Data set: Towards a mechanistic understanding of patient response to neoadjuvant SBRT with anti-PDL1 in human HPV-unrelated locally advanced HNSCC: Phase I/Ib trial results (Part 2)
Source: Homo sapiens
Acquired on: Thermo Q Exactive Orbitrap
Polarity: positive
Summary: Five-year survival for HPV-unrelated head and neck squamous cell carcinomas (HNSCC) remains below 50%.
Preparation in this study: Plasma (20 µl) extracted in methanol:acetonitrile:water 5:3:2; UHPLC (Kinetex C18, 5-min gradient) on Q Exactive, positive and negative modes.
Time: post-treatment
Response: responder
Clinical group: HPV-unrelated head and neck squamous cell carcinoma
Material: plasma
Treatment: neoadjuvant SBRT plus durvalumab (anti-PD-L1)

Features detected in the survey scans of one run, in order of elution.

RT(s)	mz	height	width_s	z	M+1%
63	176.128	2.8e4	15	-	-
63	83.037	2.4e4	4	-	-
63	103.955	2.0e4	6	-	-
63	226.084	5.7e4	7	-	-
63	125.096	2.6e4	12	-	-
63	250.147	2.4e4	3	-	-
64	85.028	2.5e4	13	-	-
64	127.075	3.5e4	4	-	-
64	126.091	2.0e4	5	-	-
64	86.079	2.0e4	2	-	-
65	123.040	1.5e5	52	-	-
65	153.066	3.6e4	10	-	-
65	157.994	3.1e4	2	-	-
65	94.546	2.7e4	5	-	-
65	313.998	2.7e4	22	-	-
65	157.086	2.2e4	4	-	-
65	157.122	2.2e4	3	-	-
65	157.097	2.0e4	3	-	-
65	118.065	1.9e4	3	-	-
65	81.053	1.8e5	25	-	-
65	117.091	1.8e4	3	-	-
66	102.034	3.7e5	36	-	-
66	151.035	2.0e5	42	-	-
66	218.138	1.3e5	5	-	-
66	199.029	1.0e5	39	-	-
66	181.026	9.5e4	8	-	-
66	154.967	7.5e4	50	-	-
66	102.535	3.5e4	20	-	-
66	125.964	3.4e4	38	-	-
66	160.097	3.1e4	16	-	-
66	125.530	2.8e4	8	-	-
66	298.949	2.6e4	4	-	-
66	91.028	2.5e4	3	-	-
66	126.055	2.3e4	7	-	-
66	126.955	1.9e4	3	-	-
66	127.123	4.9e4	22	-	-
66	135.970	2.2e4	8	-	-
67	116.053	2.8e4	9	-	-
67	185.128	1.8e4	3	-	-
67	303.921	1.8e4	4	-	-
67	225.080	3.2e4	16	-	-
67	182.022	2.6e4	21	-	-
67	232.154	2.2e4	3	-	-
67	147.113	2.1e4	6	-	-
68	223.080	5.5e4	13	-	-
68	232.980	4.4e4	7	-	-
68	159.113	3.8e4	24	-	-
68	100.957	2.8e4	29	-	-
68	149.988	2.3e4	14	-	-
68	220.051	1.9e4	7	-	-
68	135.117	1.9e4	4	-	-
68	295.988	3.2e4	14	-	-
68	156.997	2.8e4	3	-	-
68	83.536	2.8e4	6	-	-
68	96.961	2.3e4	6	-	-
69	125.986	1.8e5	43	-	-
69	251.074	4.4e4	15	-	-
69	157.097	2.3e4	4	-	-
69	176.953	1.2e5	32	-	-
69	301.140	2.5e4	14	-	-
69	163.075	2.4e4	10	-	-
69	94.065	2.2e4	7	-	-
69	200.018	1.8e4	2	-	-
69	155.070	1.7e4	4	-	-
69	158.003	4.1e5	43	1	5
69	104.107	3.3e5	23	-	-
69	126.972	2.3e5	49	-	-
69	82.537	1.5e5	47	-	-
69	266.122	1.5e5	14	-	-
69	132.531	8.5e4	14	-	-
69	144.138	8.4e4	22	-	-
69	229.055	6.4e4	15	-	-
69	178.949	5.1e4	31	-	-
69	120.102	4.6e4	26	-	-
69	113.107	3.3e4	26	-	-
69	266.086	3.2e4	15	-	-
69	161.003	1.9e4	2	-	-
70	171.034	1.0e5	42	-	-
70	242.034	7.5e4	15	-	-
70	222.081	6.4e4	15	-	-
70	145.035	4.7e4	50	-	-
70	139.087	3.2e4	22	-	-
70	161.128	3.0e4	7	-	-
70	164.067	2.7e4	28	-	-
70	253.070	2.4e4	3	-	-
70	70.013	2.0e4	13	-	-
70	174.112	1.9e4	2	-	-
71	201.008	1.7e5	18	-	-
71	250.075	4.9e4	16	-	-
71	194.096	4.3e4	31	-	-
71	123.117	2.2e4	3	-	-
71	86.079	2.1e4	2	-	-
71	127.075	4.1e4	24	-	-
71	254.067	3.4e4	16	-	-
71	189.980	2.5e4	9	-	-
71	83.038	2.1e4	4	-	-
72	99.014	5.6e4	8	-	-
72	83.536	3.6e4	2	-	-
72	100.112	2.0e4	3	-	-
72	226.073	4.2e4	14	-	-
